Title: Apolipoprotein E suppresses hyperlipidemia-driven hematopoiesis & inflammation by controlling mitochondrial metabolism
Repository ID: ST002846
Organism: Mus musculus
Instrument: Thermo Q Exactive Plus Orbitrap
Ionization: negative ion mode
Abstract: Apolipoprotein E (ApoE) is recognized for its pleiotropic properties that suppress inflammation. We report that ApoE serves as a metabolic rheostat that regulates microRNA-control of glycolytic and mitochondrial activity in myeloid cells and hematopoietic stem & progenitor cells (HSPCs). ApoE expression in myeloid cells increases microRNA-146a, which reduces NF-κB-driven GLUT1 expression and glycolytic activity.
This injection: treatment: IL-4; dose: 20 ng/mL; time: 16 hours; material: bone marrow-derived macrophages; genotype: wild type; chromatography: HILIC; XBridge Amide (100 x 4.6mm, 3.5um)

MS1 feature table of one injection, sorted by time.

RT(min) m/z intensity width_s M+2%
6.67 104.0209 3.2e6 14 -
6.67 167.8347 2.0e6 15 -
6.67 138.9879 1.5e6 19 -
6.70 163.8406 7.0e6 15 -
6.70 165.8377 6.5e6 15 -
6.70 89.0248 4.7e6 20 -
6.70 218.0315 3.4e6 8 -
6.70 121.0315 3.2e6 22 2
6.70 130.0876 3.1e6 27 -
6.70 219.0278 3.1e6 8 -
6.70 88.0408 1.9e6 12 -
6.70 262.0385 1.6e6 10 -
6.70 217.0351 1.4e6 8 -
6.73 164.8394 9.3e6 15 -
6.73 162.8427 6.9e6 17 -
6.73 166.8359 4.5e6 14 -
6.79 134.8949 1.6e7 7 -
6.79 136.8920 5.1e6 7 -
6.79 140.9943 2.3e6 10 30
6.79 135.8950 1.7e6 7 -
6.79 190.0547 1.4e6 7 -
6.82 130.8895 2.2e6 23 -
6.82 108.9021 1.6e6 5 -
6.82 94.9252 1.5e6 5 -
6.84 92.9281 2.5e6 14 -
6.87 174.9646 3.4e6 14 37
6.90 108.9021 2.1e6 9 -
6.90 61.9883 1.6e6 7 -
6.93 94.9906 1.7e6 9 -
6.93 157.0370 1.5e6 16 -
6.93 110.8992 1.5e6 23 -
6.96 61.9883 2.8e6 5 -
7.05 94.9907 2.1e6 7 -
7.08 61.9884 4.4e6 7 -
7.10 89.0248 3.6e6 9 -
7.13 70.9462 1.5e6 14 -
7.19 61.9883 5.0e6 11 -
7.28 94.9907 2.9e6 23 -
7.28 72.9433 1.8e6 18 -
7.37 61.9883 6.8e6 12 -
7.37 89.0248 5.2e6 11 -
7.51 94.9906 2.0e6 15 -
7.60 89.0248 9.6e6 7 -
7.60 70.9462 4.5e6 12 -
7.65 61.9883 1.4e7 7 -
7.71 61.9883 1.6e7 9 -
7.71 89.0248 1.5e7 10 -
7.74 70.9462 6.7e6 12 -
7.77 72.9433 5.3e6 25 -
7.80 61.9883 2.1e7 8 -
7.82 134.8655 3.1e6 30 -
7.82 164.0123 2.6e6 18 -
7.85 128.0355 5.1e7 27 1
7.85 61.9883 1.7e7 13 -
7.85 117.0195 7.6e6 32 -
7.85 132.8680 3.8e6 37 -
7.85 132.0127 2.0e6 8 -
7.88 218.1037 3.4e7 7 -
7.88 159.0666 3.3e7 7 -
7.88 173.0823 1.7e7 7 -
7.88 254.0804 1.5e7 8 31
7.88 130.0875 7.8e6 5 -
7.88 94.9906 5.0e6 12 -
7.88 130.0511 4.7e6 7 -
7.88 145.0509 4.2e6 8 -
7.88 208.9349 3.5e6 25 -
7.88 115.0209 3.2e6 10 -
7.88 215.1292 2.9e6 7 -
7.88 130.8894 2.7e6 10 35
7.88 307.1126 2.5e6 13 -
7.88 128.8923 2.4e6 10 -
7.88 162.8427 2.0e6 10 -
7.88 96.9875 1.7e6 30 -
7.88 131.0351 1.7e6 35 -
7.88 235.0454 1.6e6 7 -
7.88 316.1214 1.5e6 5 -
7.88 147.0665 1.5e6 10 -
7.91 89.0247 3.3e8 8 1
7.91 187.0422 1.6e8 8 1
7.91 186.0459 4.3e7 8 25
7.91 134.8949 1.7e7 28 -
7.91 221.0126 1.3e7 7 -
7.91 92.9281 5.7e6 10 -
7.91 136.8919 5.4e6 28 -
7.91 94.9252 3.6e6 15 -
7.91 293.0338 3.4e6 5 -
7.91 119.0351 3.4e6 7 -
7.91 110.8991 2.8e6 20 -
7.91 130.9574 2.7e6 12 -
7.91 135.8950 1.9e6 28 -
7.91 164.8399 1.7e6 8 -
7.91 298.9901 1.6e6 7 -
7.93 89.0248 3.9e8 10 1
7.93 125.0013 2.2e7 10 31
7.93 90.0279 1.3e7 8 -
7.93 108.9020 4.4e6 22 -
7.93 141.0171 2.2e6 5 -
7.93 103.0401 1.9e6 27 -
7.93 129.0559 1.7e6 56 -
7.93 146.9833 1.7e6 8 -
7.96 130.0875 1.5e7 66 -
7.96 87.0091 2.4e6 50 -
7.96 89.0277 2.4e6 8 105
7.96 89.0221 2.3e6 13 -
7.99 165.0196 8.0e7 8 1
7.99 189.0407 6.1e6 10 -
7.99 80.9752 3.6e6 8 -
7.99 225.9996 1.4e6 12 -
7.99 82.9723 1.4e6 12 -
8.02 121.0297 1.7e7 8 -
8.02 92.9281 3.0e6 13 -
8.02 162.8394 2.8e6 17 -
8.02 116.0355 1.9e6 45 -
8.02 133.0506 1.7e6 12 -
8.02 146.0461 1.4e6 10 -
8.04 160.0618 1.3e7 8 -
8.04 160.8423 2.9e6 17 -
8.04 163.8406 2.5e6 17 -
8.04 165.8376 2.3e6 17 -
8.07 195.8112 3.9e6 18 -
8.07 153.8688 2.3e6 17 -
8.07 258.0751 2.2e6 10 31
8.07 155.8659 1.4e6 17 -
8.10 119.0351 1.4e7 50 -
8.10 197.8082 5.5e6 18 44
8.10 173.0045 3.1e6 40 38
8.10 187.0382 2.6e6 13 -
8.10 277.0074 1.5e6 33 -
8.13 148.0440 6.8e6 15 4
8.13 116.9726 3.6e6 36 30
8.16 75.0090 5.3e6 22 -
8.18 193.0509 1.5e6 8 -
8.32 141.0172 1.7e7 20 -
8.38 215.0331 6.4e7 20 32
8.38 155.0020 5.7e6 33 4
8.38 217.0033 2.2e6 25 -
8.38 201.0258 1.5e6 25 -
8.49 180.0669 1.5e7 17 -
8.49 75.0090 1.1e7 12 1
8.49 145.0508 2.0e6 7 -
8.51 255.0724 4.0e6 7 -
8.54 116.0718 7.0e7 17 -
8.54 179.0564 1.0e7 20 -
8.54 296.1355 7.1e6 5 -
8.54 117.0752 3.8e6 12 -
8.54 60.0171 3.4e6 32 -
8.54 269.0880 3.0e6 7 -
8.54 254.1068 2.0e6 7 -
8.54 61.0182 1.8e6 13 -
8.57 141.0171 2.0e7 18 -
8.57 265.0751 2.9e6 12 5
8.57 179.0384 2.6e6 10 -
8.57 263.0973 2.1e6 5 -
8.57 119.0171 1.8e6 12 4
8.57 198.0750 1.7e6 8 -
8.60 214.0490 6.5e6 10 6
8.60 108.9020 2.8e6 8 -
8.60 301.0520 1.9e6 12 35
8.63 187.0017 2.5e6 15 7
8.63 88.0407 2.1e6 59 -
8.68 60.0171 3.6e6 13 -
8.68 108.9020 3.5e6 10 -
8.68 110.8991 2.2e6 16 -
8.68 156.9840 1.9e6 13 -
8.68 124.0022 1.4e6 13 -
8.71 132.9466 2.6e7 12 35
8.71 230.9236 1.5e6 13 -
8.73 156.9910 2.9e8 20 7
8.73 254.9681 1.9e7 13 14
8.73 352.9456 1.6e7 13 19
8.73 197.9402 7.4e6 18 33
8.73 319.9620 6.5e6 16 -
8.73 417.9393 6.1e6 13 23
8.73 450.9227 5.6e6 11 30
8.73 515.9160 3.2e6 11 30
8.73 328.9011 2.5e6 13 48
8.73 142.9754 2.3e6 18 9
8.73 124.0025 1.8e6 13 -
8.73 548.8991 1.7e6 10 41
8.73 613.8963 1.4e6 11 43
8.76 156.9964 1.9e6 18 -
8.79 221.9846 4.1e7 16 6
8.79 156.9849 2.2e6 16 -
8.79 125.0067 2.2e6 15 -
8.79 156.9856 1.4e6 7 -
8.82 124.0027 2.2e6 13 -
8.82 482.9327 2.1e6 15 26
8.84 226.0126 6.4e6 10 7
8.84 384.9558 2.2e6 13 -
8.87 124.0075 4.1e8 18 4
8.87 128.0354 7.9e7 10 1
8.87 286.9782 1.8e7 11 12
8.87 125.0108 9.0e6 16 -
8.87 249.0223 5.3e6 8 9
8.87 291.0062 4.3e6 8 8
8.87 114.0562 3.1e6 15 -
8.87 125.0069 2.6e6 7 -
8.87 79.9574 2.0e6 16 -
8.87 310.1148 1.4e6 7 -
8.90 303.9879 2.7e6 7 -
8.90 124.1514 1.8e6 13 -
8.90 336.9717 1.6e6 7 -
8.90 124.0037 1.5e6 5 -
8.90 125.0045 1.4e6 20 -
8.90 275.0320 1.4e6 7 -
8.93 206.0107 3.5e7 8 3
8.93 238.9941 5.8e6 7 -
8.93 210.0386 5.4e6 7 -
8.93 181.9663 4.8e6 7 -
8.93 271.0041 4.0e6 5 -
8.93 60.0171 3.7e6 57 -
8.93 385.9915 2.3e6 7 -
8.93 183.9633 1.6e6 7 -
8.93 467.9944 1.5e6 5 -
8.95 181.0721 2.4e7 13 -
8.95 288.0139 7.7e6 7 -
8.95 320.9976 7.6e6 7 7
8.95 370.0174 5.8e6 7 -
8.95 403.0010 5.0e6 7 -
8.95 452.0205 3.5e6 8 -
8.95 485.0037 3.3e6 7 10
8.95 534.0230 2.4e6 5 -
8.95 304.0712 1.6e6 10 -
8.95 92.9281 1.6e6 10 -
8.95 241.0931 1.4e6 13 -
8.98 116.9726 3.6e7 18 33
8.98 119.0351 1.0e7 16 -
8.98 198.9758 5.5e6 20 40
8.98 141.0109 4.7e6 15 -
8.98 567.0083 2.1e6 10 -
8.98 141.0091 2.0e6 20 -
8.98 649.0124 1.6e6 8 -
9.01 280.9790 9.7e6 21 29
9.01 215.0331 4.1e6 16 33
9.01 171.0278 2.4e6 21 -
9.04 362.9824 7.8e6 28 31
9.04 113.0246 2.5e6 16 -
9.06 179.0564 2.5e7 20 1
9.06 127.0014 5.4e6 36 -
9.06 444.9855 5.4e6 28 34
9.06 71.0140 1.7e6 20 -
9.09 239.0775 8.4e6 18 -
9.09 321.0809 4.3e6 18 -
9.09 526.9882 3.3e6 39 34
9.09 161.0457 3.3e6 20 -
9.09 608.9924 2.2e6 36 30
9.09 143.0349 1.5e6 18 -
9.09 373.0113 1.5e6 29 -
9.12 140.9727 2.1e6 15 -
9.12 101.0244 2.1e6 20 -
9.14 141.0113 6.4e6 20 -
9.17 141.0618 2.0e6 21 -
9.22 838.0517 2.5e6 44 -
9.28 135.0303 1.9e6 10 -
9.36 140.9549 2.7e6 21 -
9.39 756.0469 2.7e6 47 -
9.41 305.0235 2.1e8 142 -
9.41 551.0322 6.9e7 137 -
9.41 633.0388 4.1e7 137 5
9.41 715.0433 2.4e7 124 -
9.41 388.0303 1.8e7 140 -
9.41 470.0334 1.3e7 137 -
9.41 224.0236 1.2e7 145 -
9.41 797.0477 9.5e6 82 6
9.41 141.0810 2.6e6 7 -
9.41 717.0481 1.4e6 85 -
9.44 61.2283 2.7e6 49 -
9.47 140.9731 2.0e6 26 -
9.52 140.9533 2.8e6 20 -
9.52 141.0793 2.3e6 8 -
9.52 141.0629 2.1e6 26 -
9.55 387.0269 1.7e8 140 -
9.55 469.0300 1.1e8 139 -
9.55 306.0269 1.9e7 142 -
9.55 552.0357 1.0e7 137 3
9.55 141.0113 5.6e6 29 -
9.55 716.0466 5.1e6 86 -
9.55 879.0523 3.7e6 44 -
9.55 471.0347 3.4e6 137 -
9.55 70.3402 1.4e6 49 -
9.58 143.0212 5.5e6 148 -
9.60 116.9726 1.1e7 57 -
9.69 436.0257 1.8e6 16 -
9.71 190.0158 7.0e6 16 7
9.71 141.0118 5.6e6 41 -
9.71 140.8418 4.0e6 23 -
9.71 141.1914 3.7e6 8 -
9.71 108.0126 3.2e6 15 -
9.74 141.0812 2.7e6 21 -
9.74 354.0225 2.3e6 16 -
9.74 272.0189 2.0e6 16 -
9.74 518.0284 1.4e6 16 -
9.77 141.1924 3.6e6 16 -
9.77 140.9712 2.1e6 16 -
9.80 170.0438 1.5e7 15 -
9.80 286.0605 4.9e6 10 -
9.80 334.0502 3.8e6 16 -
9.80 252.0468 3.3e6 15 -
9.80 416.0536 3.3e6 16 -
9.80 498.0563 2.7e6 15 -
9.80 580.0609 1.9e6 15 -
9.80 662.0648 1.5e6 15 -
9.82 130.0623 2.6e6 15 -
9.85 88.0407 1.1e7 11 -
9.85 212.0656 5.4e6 16 -
9.88 376.0722 2.2e6 15 -
9.88 294.0686 2.1e6 16 -
9.90 140.9543 2.7e6 28 -
9.90 141.0616 2.2e6 29 -
9.90 458.0752 1.8e6 15 -
9.93 200.0543 1.2e7 13 -
9.93 118.0511 6.4e6 15 -
9.93 320.9976 4.7e6 51 -
9.93 485.0038 4.5e6 52 8
9.93 567.0082 3.7e6 51 -
9.93 282.0574 2.2e6 13 -
9.93 364.0609 1.8e6 13 -
9.93 446.0641 1.7e6 13 -
9.96 141.0117 5.3e6 21 -
9.99 156.9910 4.6e6 60 -
10.01 141.0229 5.4e6 148 -
10.01 141.0788 2.1e6 15 -
10.01 141.0261 1.6e6 70 -
10.04 403.0010 5.6e6 51 -
10.04 649.0124 3.0e6 51 -
10.04 731.0169 1.5e6 55 -
10.04 238.9942 1.5e6 54 -
10.07 140.9981 1.5e6 31 -
10.12 141.1917 3.6e6 5 -
10.12 140.9737 1.4e6 13 -
10.15 141.0171 8.2e8 148 -
10.15 223.0203 1.8e8 145 -
10.15 225.0243 2.2e6 144 -
10.18 140.9715 2.2e6 24 -
10.20 140.8415 3.2e6 13 -
10.23 141.1917 4.1e6 13 -
10.23 60.0172 3.5e6 7 -
10.26 170.0437 6.0e6 15 -
10.26 334.0501 1.7e6 13 -
10.29 156.0280 4.3e6 13 -
10.29 416.0535 1.5e6 13 -
10.31 141.0790 2.4e6 20 -
10.31 483.1338 2.4e6 11 -
10.31 74.0249 1.4e6 13 -
10.34 401.1310 6.7e6 13 -
10.34 341.1097 3.5e6 15 -
10.37 141.0217 4.0e6 147 -
10.37 140.9731 1.9e6 13 -
10.37 141.0638 1.6e6 26 -
10.42 119.0351 7.0e6 24 -
10.42 141.0368 1.8e6 24 -
10.42 128.0355 1.8e6 24 -
10.45 391.0718 9.9e6 11 2
10.45 473.0748 6.6e6 13 4
10.45 555.0794 4.9e6 15 -
10.45 637.0836 3.4e6 11 7
10.45 127.0514 3.0e6 11 -
10.45 127.0014 2.2e6 73 -
10.48 145.0620 3.5e7 11 1
10.48 227.0652 3.4e7 15 -
10.48 309.0684 1.1e7 13 2
10.48 316.1172 3.7e6 13 -
10.48 398.1205 1.7e6 13 -
10.48 480.1236 1.4e6 13 -
10.50 140.9551 2.6e6 16 -
10.50 719.0880 2.1e6 13 -
10.50 141.0372 1.7e6 7 -
10.58 154.0625 1.4e6 20 -
10.61 117.0195 1.0e7 8 -
10.61 221.0047 3.7e6 8 -
10.61 199.0227 2.5e6 8 -
10.61 303.0079 2.3e6 8 -
10.61 385.0113 1.9e6 8 -
10.61 104.0354 1.6e6 13 -
10.64 186.0386 4.0e6 13 -
10.64 60.0171 3.9e6 41 -
10.64 140.8444 3.0e6 10 -
10.64 141.0805 2.5e6 29 -
10.67 119.0351 7.0e6 24 -
10.75 116.9726 6.5e6 29 -
10.75 141.0636 1.8e6 7 -
10.75 140.9734 1.8e6 24 -
10.77 141.0788 2.1e6 10 -
10.80 141.0113 5.8e6 41 -
10.83 214.0489 6.9e6 13 -
10.83 296.0521 2.5e6 13 -
10.83 140.9532 2.2e6 10 -
10.83 124.0017 1.7e6 140 -
10.86 141.0619 2.2e6 28 -
10.86 378.0556 1.4e6 13 -
10.91 141.1912 3.6e6 8 -
10.91 307.0279 3.6e6 142 -
10.91 140.8419 3.1e6 18 -
10.91 61.2283 2.1e6 68 -
10.91 141.0368 1.4e6 24 -
11.02 60.0171 3.8e6 7 -
11.05 140.9545 2.6e6 24 -
11.07 228.0492 9.3e6 11 -
11.07 496.0406 5.7e6 13 -
11.07 660.0493 4.5e6 13 4
